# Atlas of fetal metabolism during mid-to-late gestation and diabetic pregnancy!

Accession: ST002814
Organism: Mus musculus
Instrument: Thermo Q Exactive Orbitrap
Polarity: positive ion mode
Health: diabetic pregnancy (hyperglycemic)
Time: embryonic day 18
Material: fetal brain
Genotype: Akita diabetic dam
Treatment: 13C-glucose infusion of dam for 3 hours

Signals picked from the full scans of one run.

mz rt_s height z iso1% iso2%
212.061 14 6.4e4 - - -
283.102 21 3.9e3 - - -
460.033 28 4.3e3 - - -
212.129 35 7.2e4 1 8 -
212.058 35 4.1e4 - - -
212.065 35 2.6e4 - - -
212.050 35 1.2e4 - - -
104.082 35 7.5e3 - - -
382.039 35 6.1e3 - - -
359.121 35 5.0e3 - - -
234.116 35 4.6e3 - - -
225.195 35 4.2e3 - - -
162.112 35 4.1e3 - - -
216.195 38 4.1e3 - - -
118.091 41 3.5e3 - - -
212.175 45 6.1e4 - - -
104.059 48 6.7e3 - - -
115.075 48 5.1e3 - - -
245.210 48 4.0e3 - - -
122.006 48 3.6e3 - - -
280.153 52 4.5e3 - - -
229.126 52 4.5e3 - - -
126.074 52 3.6e3 - - -
212.178 55 6.2e4 - - -
239.148 55 6.2e3 - - -
230.117 55 4.4e3 - - -
230.130 55 4.0e3 - - -
141.065 55 3.9e3 - - -
214.983 55 3.9e3 - - -
152.070 55 3.5e3 - - -
253.146 59 4.7e3 - - -
104.074 59 4.5e3 - - -
204.159 59 3.9e3 - - -
231.050 59 3.8e3 - - -
194.153 62 6.3e3 - - -
255.068 62 5.2e3 - - -
262.942 62 4.6e3 - - -
258.205 62 3.9e3 - - -
171.120 65 8.3e3 - - -
627.113 65 5.0e3 - - -
294.132 65 4.6e3 - - -
268.103 65 4.4e3 - - -
645.123 65 4.2e3 - - -
236.080 65 4.1e3 - - -
134.081 69 6.1e3 - - -
211.143 69 5.1e3 - - -
212.136 72 1.5e4 - - -
257.099 72 5.0e3 - - -
136.105 72 5.0e3 - - -
317.153 72 4.6e3 - - -
150.076 72 4.3e3 - - -
233.982 72 4.0e3 - - -
212.010 82 5.8e4 - - -
884.541 85 1.9e5 - - -
812.542 85 1.6e5 - - -
391.283 88 1.9e5 - - -
85.396 88 1.8e5 - - -
740.519 88 1.4e5 - - -
724.525 88 1.4e5 - - -
84.620 91 2.0e5 - - -
84.285 91 1.9e5 - - -
384.771 91 1.9e5 - - -
452.393 91 1.8e5 - - -
380.336 91 1.8e5 - - -
614.481 91 1.7e5 - - -
589.564 91 1.6e5 - - -
81.170 91 1.5e5 - - -
540.445 91 1.5e5 - - -
293.190 91 1.4e5 - - -
311.304 91 1.4e5 - - -
299.167 91 1.4e5 - - -
78.503 91 1.4e5 - - -
78.279 91 1.3e5 - - -
86.951 91 1.2e5 - - -
72.043 91 1.2e5 - - -
532.383 94 1.9e5 - - -
557.502 94 1.8e5 - - -
451.163 94 1.7e5 - - -
294.205 94 1.6e5 - - -
182.153 94 1.3e5 - - -
128.107 94 1.1e5 - - -
370.276 94 1.1e5 - - -
141.136 94 1.1e5 - - -
364.341 97 2.0e5 - - -
496.419 97 1.9e5 - - -
336.310 97 1.8e5 - - -
81.618 97 1.7e5 - - -
196.169 97 1.7e5 - - -
551.549 97 1.6e5 - - -
424.362 97 1.6e5 - - -
70.820 97 1.4e5 - - -
254.247 97 1.4e5 - - -
356.278 97 1.4e5 - - -
746.603 97 1.4e5 - - -
271.226 97 1.3e5 - - -
320.315 97 1.3e5 - - -
617.596 97 1.2e5 - - -
81.069 97 8.7e4 - - -
468.388 97 8.1e4 - - -
564.701 100 2.0e5 - - -
420.200 100 1.7e5 - - -
70.065 100 1.6e5 - - -
731.604 100 1.5e5 - - -
403.173 100 1.5e5 - - -
236.112 100 1.3e5 - - -
300.299 100 1.3e5 - - -
428.372 100 1.3e5 - - -
299.257 100 1.2e5 - - -
561.178 100 1.2e5 - - -
149.132 100 1.0e5 - - -
97.100 100 1.0e5 - - -
436.195 103 1.9e5 - - -
544.338 103 1.9e5 - - -
507.487 103 1.6e5 - - -
308.221 103 1.5e5 - - -
219.186 103 1.5e5 - - -
256.154 103 1.5e5 - - -
158.153 103 1.3e5 - - -
256.249 103 1.2e5 - - -
729.587 103 1.1e5 - - -
209.153 103 1.0e5 - - -
228.195 106 1.7e5 - - -
483.487 106 1.7e5 - - -
225.148 106 1.4e5 - - -
226.216 106 1.3e5 - - -
210.185 106 1.3e5 - - -
262.200 106 1.2e5 - - -
256.219 106 1.2e5 - - -
200.164 106 1.1e5 - - -
372.309 109 2.0e5 - - -
282.317 109 1.8e5 - - -
272.257 109 1.8e5 - - -
398.325 109 1.8e5 - - -
109.101 109 1.7e5 - - -
155.106 112 1.7e5 - - -
266.205 112 1.7e5 - - -
344.278 112 1.2e5 - - -
135.116 112 9.2e4 - - -
314.145 112 6.6e4 - - -
280.310 115 1.6e5 - - -
283.174 115 1.6e5 - - -
188.164 115 1.4e5 - - -
230.155 115 1.1e5 - - -
224.164 115 1.1e5 - - -
187.126 115 1.0e5 - - -
518.319 115 9.8e4 - - -
585.530 115 9.2e4 - - -
370.294 115 6.8e4 - - -
257.148 115 6.7e4 - - -
328.339 115 6.7e4 - - -
256.305 115 4.7e4 - - -
299.358 115 4.7e4 - - -
246.242 118 1.4e5 - - -
218.138 118 1.4e5 - - -
193.156 118 1.3e5 - - -
88.075 118 1.2e5 - - -
158.117 118 1.1e5 - - -
239.174 118 1.1e5 - - -
198.148 118 8.8e4 - - -
107.085 118 6.1e4 - - -
313.174 118 5.9e4 - - -
176.127 118 5.1e4 - - -
173.117 118 4.6e4 - - -
151.111 118 4.2e4 - - -
242.174 121 1.7e5 - - -
202.156 121 1.7e5 - - -
139.111 121 1.5e5 - - -
171.101 121 1.5e5 - - -
283.226 121 1.4e5 - - -
217.106 121 1.2e5 - - -
217.154 121 1.2e5 - - -
304.222 121 1.2e5 - - -
121.101 121 9.1e4 - - -
169.085 121 9.1e4 - - -
203.138 121 8.8e4 - - -
186.112 121 8.4e4 - - -
233.128 121 8.2e4 - - -
149.096 121 7.0e4 - - -
189.112 121 6.6e4 - - -
213.159 121 4.1e4 - - -
383.325 124 1.7e5 - - -
260.185 124 1.6e5 - - -
282.216 124 9.8e4 - - -
251.102 124 8.8e4 - - -
101.071 124 7.1e4 - - -
320.233 124 6.6e4 - - -
130.086 128 1.2e5 - - -
146.117 128 1.1e5 - - -
125.071 128 9.7e4 - - -
304.210 128 4.6e4 - - -
194.075 128 3.3e4 - - -
151.096 131 1.4e5 - - -
193.094 131 1.3e5 - - -
168.123 131 1.0e5 - - -
445.163 131 7.2e4 - - -
212.105 131 7.1e4 - - -
462.296 131 6.6e4 - - -
256.058 131 5.4e4 - - -
128.953 131 4.7e4 - - -
154.044 131 3.5e4 - - -
